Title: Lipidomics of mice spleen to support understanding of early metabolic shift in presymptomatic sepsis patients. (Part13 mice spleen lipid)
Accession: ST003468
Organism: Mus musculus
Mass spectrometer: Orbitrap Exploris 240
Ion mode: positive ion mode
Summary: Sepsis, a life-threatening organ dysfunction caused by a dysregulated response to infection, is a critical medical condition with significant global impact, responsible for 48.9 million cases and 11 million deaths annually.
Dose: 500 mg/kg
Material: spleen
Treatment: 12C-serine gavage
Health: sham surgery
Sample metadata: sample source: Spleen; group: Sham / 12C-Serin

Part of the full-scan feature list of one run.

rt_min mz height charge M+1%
14.98 1458.330 2.5e5 1 68
14.98 1274.430 2.0e5 - -
15.00 1275.429 2.7e5 1 116
15.04 953.764 1.8e5 2 152
15.05 1082.383 1.8e6 1 97
15.05 1040.281 5.0e5 1 103
15.05 1454.329 3.3e5 - -
15.05 1404.262 3.1e5 - -
15.06 652.660 6.0e5 1 50
15.06 1457.328 3.9e5 - -
15.06 1297.346 3.7e5 1 78
15.06 674.643 2.6e5 1 53
15.07 1364.436 4.6e5 1 92
15.07 1296.349 2.4e5 - -
15.07 804.236 2.2e5 2 101
15.08 1378.444 6.0e5 1 95
15.08 839.670 5.1e5 - -
15.08 838.671 4.1e5 - -
15.08 920.312 2.9e5 - -
15.08 826.670 2.2e5 1 69
15.10 921.312 3.4e5 1 82
15.10 1464.991 2.7e5 1 93
15.10 203.086 2.4e5 - -
15.10 1377.440 1.8e5 - -
15.11 1248.249 7.6e5 - -
15.11 1339.304 5.5e5 1 103
15.11 853.682 2.6e5 - -
15.12 1352.343 4.0e5 1 126
15.12 1409.415 2.1e5 - -
15.13 1414.975 2.9e5 1 91
15.13 926.759 2.2e5 1 61
15.13 875.652 2.2e5 - -
15.14 1249.250 8.4e5 1 110
15.16 1491.007 1.2e6 1 77
15.16 1495.953 1.9e5 1 76
15.17 1440.991 2.1e6 1 92
15.17 1445.945 4.7e5 1 80
15.17 1110.360 3.2e5 1 110
15.17 1423.964 2.6e5 1 76
15.20 757.649 5.6e5 - -
15.21 1038.357 6.8e5 1 93
15.21 990.775 2.8e5 2 134
15.21 1348.448 2.0e5 1 120
15.21 992.881 1.9e5 1 63
15.22 1292.385 1.5e6 1 118
15.22 1471.960 1.2e6 1 92
15.22 1449.980 8.9e5 1 98
15.22 675.591 4.7e5 1 47
15.22 670.634 4.4e5 1 44
15.22 746.659 3.5e5 1 22
15.22 936.823 3.1e5 1 58
15.22 691.564 2.3e5 - -
15.22 941.778 1.7e5 1 52
15.23 1493.933 3.1e5 1 86
15.24 459.362 1.8e5 - -
15.25 841.247 4.9e5 2 156
15.27 906.850 2.3e5 1 67
15.29 1466.493 2.0e6 1 140
15.29 1493.022 8.8e5 1 84
15.29 1452.459 5.6e5 1 108
15.29 1438.455 2.9e5 1 132
15.29 1451.458 2.9e5 - -
15.29 1489.318 2.0e5 1 111
15.29 1497.976 1.8e5 1 85
15.30 1156.401 1.3e6 1 107
15.31 1114.300 2.4e5 1 101
15.32 712.645 4.1e5 1 44
15.32 768.708 2.4e5 1 57
15.32 717.600 2.1e5 1 40
15.33 1426.369 2.0e5 1 132
15.35 1027.784 2.4e5 2 149
15.37 994.330 2.2e5 1 79
15.37 750.640 1.9e5 1 59
15.40 870.696 2.4e5 1 57
15.40 926.759 2.4e5 1 68
15.41 1443.006 7.2e5 1 88
15.41 1447.960 2.0e5 1 82
15.42 878.256 1.4e6 - -
15.42 1366.404 7.7e5 1 135
15.43 1128.316 1.4e6 1 107
15.43 798.677 2.7e5 1 63
15.43 1184.379 2.6e5 1 108
15.44 1473.976 7.9e5 1 91
15.45 1451.995 4.2e5 1 96
15.45 1112.376 3.6e5 1 105
15.46 756.702 6.7e5 1 60
15.47 1495.037 9.6e5 1 92
15.47 623.002 2.9e5 2 82
15.49 1478.007 1.7e5 1 64
15.50 1064.792 2.9e5 2 139
15.53 1230.420 7.7e5 1 122
15.58 961.819 3.7e5 1 72
15.58 481.413 2.4e5 2 82
15.61 1440.422 4.6e5 1 125
15.62 934.881 1.8e5 1 59
15.64 1258.398 2.0e5 1 115
15.65 1202.334 9.9e5 1 117
15.65 1475.992 3.6e5 1 85
15.65 1445.021 3.6e5 1 77
15.66 1471.037 1.3e6 1 93
15.68 1186.394 2.2e5 1 118
15.69 922.766 1.8e6 1 69
15.69 908.749 1.4e6 1 67
15.69 901.647 1.4e6 1 66
15.69 863.691 4.8e5 1 83
15.69 1497.054 4.5e5 1 78
15.69 921.745 3.0e5 - -
15.71 740.676 4.1e5 1 45
15.71 796.740 2.2e5 1 52
15.71 745.628 2.2e5 1 48
15.73 1304.439 6.5e5 1 128
15.76 1138.810 1.9e5 2 143
15.81 637.018 2.2e5 2 101
15.85 1277.354 1.0e6 1 99
15.85 1276.353 7.8e5 - -
15.86 1447.037 1.9e5 1 78
15.88 1473.054 2.3e5 1 70
15.88 754.692 1.9e5 1 54
15.90 896.769 2.2e5 1 57
15.91 728.659 1.8e6 1 46
15.92 721.553 1.4e6 1 49
15.92 683.601 1.0e6 1 52
15.92 1378.458 4.5e5 1 109
15.93 989.849 3.6e5 1 80
15.93 495.428 2.8e5 2 57
15.93 741.652 2.5e5 - -
15.97 954.833 2.6e5 1 56
15.97 862.771 1.9e5 2 91
15.99 824.766 7.1e5 1 61
15.99 903.726 3.8e5 1 56
15.99 919.702 2.1e5 1 66
16.00 1026.293 2.0e6 2 197
16.00 898.770 5.6e5 - -
16.04 1351.373 7.9e5 1 101
16.04 1350.372 5.8e5 - -
16.04 1408.436 2.7e5 1 74
16.05 768.708 5.2e5 1 53
16.10 1452.477 2.4e5 1 143
16.11 794.722 2.3e5 1 65
16.12 899.782 5.0e5 2 93
16.12 899.279 2.2e5 - -
16.12 722.584 1.9e5 - -
16.13 1063.303 1.7e6 2 205
16.13 846.755 2.1e5 1 75
16.14 820.738 2.5e5 1 64
16.15 872.771 5.3e5 1 67
16.15 877.726 3.2e5 1 56
16.16 928.833 2.5e5 1 74
16.16 900.796 1.8e5 1 39
16.16 893.702 1.8e5 1 62
16.17 898.786 5.1e5 - -
16.17 954.847 2.5e5 1 63
16.17 903.741 2.5e5 1 72
16.17 919.716 2.1e5 1 51
16.19 735.547 1.8e5 - -
16.22 1424.391 4.8e5 1 121
16.22 782.723 4.1e5 1 52
16.23 787.678 2.3e5 1 71
16.24 1100.312 1.2e6 2 196
16.25 936.289 2.4e5 2 179
16.25 808.739 2.2e5 1 63
16.32 926.803 3.4e5 1 57
16.35 759.565 3.0e5 - -
16.35 720.875 1.9e5 3 82
16.36 884.855 1.5e6 - -
16.36 833.748 1.4e6 - -
16.36 856.818 1.2e6 - -
16.36 870.834 1.0e6 - -
16.36 855.814 9.9e5 - -
16.36 1137.321 9.6e5 2 196
16.36 899.877 7.5e5 1 39
16.36 849.721 5.8e5 - -
16.36 913.894 5.5e5 1 56
16.36 838.786 4.6e5 1 34
16.36 902.741 3.3e5 1 64
16.36 752.561 2.9e5 2 66
16.36 843.814 2.7e5 - -
16.36 892.713 2.5e5 - -
16.36 781.579 2.5e5 2 70
16.36 750.554 2.3e5 - -
16.36 764.574 2.2e5 - -
16.36 919.729 2.2e5 - -
16.36 660.489 2.0e5 - -
16.36 570.547 1.8e5 - -
16.36 701.527 1.7e5 3 76
16.38 973.797 4.7e5 2 179
16.38 824.768 2.9e5 - -
16.38 614.484 2.1e5 - -
16.39 796.739 1.5e6 1 48
16.39 202.078 1.2e6 1 13
16.39 817.668 2.5e5 - -
16.39 825.771 2.4e5 - -
16.39 1498.410 2.1e5 1 106
16.39 203.086 2.0e5 - -
16.39 751.555 2.0e5 - -
16.40 852.801 6.6e5 1 62
16.40 822.754 5.6e5 1 61
16.40 801.693 4.6e5 1 71
16.40 878.817 3.2e5 1 51
16.41 853.729 5.7e5 1 58
16.41 890.817 2.0e5 1 71
16.42 848.770 1.1e6 1 57
16.42 904.832 5.7e5 1 66
16.42 869.700 2.9e5 1 59
16.42 827.711 2.5e5 1 46
16.43 874.786 1.2e6 1 65
16.43 879.741 5.9e5 1 62
16.43 930.848 5.7e5 1 72
16.43 895.716 3.3e5 1 66
16.43 956.865 3.2e5 1 77
16.43 916.833 2.3e5 1 60
16.44 900.802 7.4e5 1 60
16.44 892.827 6.5e5 1 74
16.44 905.757 3.4e5 1 63
16.44 921.731 2.1e5 1 56
16.46 1174.331 5.3e5 2 222
16.50 1010.307 1.9e5 2 186
16.53 810.755 6.1e5 1 53
16.53 1128.989 4.1e5 1 91
16.54 866.818 3.6e5 - -
16.54 815.710 3.3e5 1 62
16.54 831.685 1.8e5 1 50
16.56 1211.339 3.7e5 2 230
16.66 1248.350 2.8e5 2 233
16.69 824.770 2.1e6 1 53
16.69 850.786 1.5e6 1 57
16.69 880.833 1.3e6 1 55
16.69 876.801 1.0e6 1 63
16.69 829.726 9.5e5 1 60
16.69 906.848 8.7e5 1 58
16.69 855.741 6.7e5 1 64
16.69 881.757 5.6e5 1 55
16.69 845.700 4.9e5 1 54
16.69 866.818 4.3e5 1 62
16.69 871.716 3.2e5 1 60
16.69 892.833 3.1e5 1 63
16.70 902.817 7.7e5 1 68
16.70 932.864 6.0e5 1 67
16.70 958.879 4.6e5 1 76
16.70 897.730 3.0e5 1 54
16.70 918.848 2.3e5 1 63
16.70 923.746 2.2e5 1 51
16.70 665.499 1.7e5 - -
16.71 907.772 3.8e5 1 69
16.72 1084.827 1.9e5 2 200
16.75 1285.359 2.1e5 2 201
16.82 843.742 2.2e5 1 59
16.82 1121.836 1.7e5 2 157
16.83 894.849 5.5e5 1 53
16.83 838.786 5.1e5 1 70
16.83 1322.869 3.7e5 2 125
16.84 960.890 9.3e5 1 61
16.84 864.800 2.1e5 1 53
16.85 700.597 4.3e5 1 31
16.86 1332.317 1.4e6 - -
16.86 680.633 9.6e5 1 48
16.86 1354.251 8.0e5 1 80
16.86 1026.995 7.5e5 1 68
16.86 1316.295 7.1e5 1 86
16.86 674.672 2.6e5 - -
16.87 773.688 8.3e5 1 29
16.87 1337.260 4.4e5 - -
16.87 696.608 3.7e5 1 49
16.87 548.504 3.0e5 1 41
16.87 1326.278 2.1e5 1 78
16.92 1359.879 2.0e5 2 212
16.95 908.864 6.4e5 1 58
16.95 883.772 2.9e5 1 48
16.95 904.832 2.5e5 1 56
16.96 852.801 9.2e5 1 54
16.96 857.757 4.9e5 1 52
16.96 878.817 4.7e5 1 68
16.96 934.879 3.1e5 1 65
16.96 873.732 2.0e5 1 67
16.99 1396.886 1.7e5 2 163
17.18 1028.953 4.1e5 1 80
17.22 880.833 6.0e5 1 65
17.22 936.895 4.2e5 1 69
17.22 885.789 3.2e5 1 61
17.40 1279.181 3.1e5 1 92
17.45 908.864 3.6e5 1 72
17.45 964.927 2.7e5 1 84
17.45 913.821 1.9e5 1 68
17.49 1097.014 2.8e5 1 87
17.53 1127.062 2.0e5 1 85
17.66 1347.244 2.0e5 1 92
17.67 936.895 2.0e5 1 51
17.78 1195.124 9.3e5 1 87
17.78 1216.054 2.4e5 1 87
18.00 459.362 1.9e5 - -
18.01 473.377 2.8e5 - -
18.02 1263.187 1.9e6 1 96
18.02 1284.117 3.7e5 1 95
18.22 710.395 1.8e5 - -
18.23 1331.250 6.1e5 1 111
19.38 371.240 4.4e5 - -
20.67 228.105 7.7e5 - -
20.72 721.579 3.8e5 - -
20.75 216.923 3.3e5 - -
20.86 243.942 2.3e5 - -
20.98 217.105 3.4e5 - -
20.99 360.363 1.6e6 1 26
20.99 332.331 1.9e5 - -
20.99 284.331 1.7e5 - -
21.00 488.301 1.3e6 - -
21.00 295.957 5.7e5 1 7
21.00 810.602 1.9e5 - -
21.01 408.919 2.6e5 1 24
21.03 226.951 1.4e6 1 4
21.03 430.914 6.4e5 1 6
21.03 272.944 5.1e5 1 17
21.03 362.926 4.9e5 - -
21.03 566.889 3.9e5 - -
21.03 498.901 3.6e5 - -
21.03 395.411 3.5e5 - -
21.03 634.876 3.1e5 - -
21.03 242.925 2.8e5 - -
21.03 702.864 2.3e5 - -
21.03 279.179 2.3e5 - -
21.03 446.888 1.8e5 - -
21.03 497.480 1.7e5 2 59
21.03 544.894 1.7e5 1 20
21.04 288.922 7.7e5 1 5
21.04 424.897 3.1e5 - -
21.04 492.884 2.2e5 - -
21.04 560.871 1.9e5 - -
21.04 220.935 1.8e5 - -
21.04 628.858 1.8e5 - -
21.05 304.895 2.0e5 - -
21.17 379.014 2.4e5 - -
21.17 736.543 2.1e5 - -
21.30 513.843 6.0e5 - -
21.30 736.543 2.1e5 1 54
21.40 379.014 2.2e5 - -
21.40 736.543 1.9e5 1 56
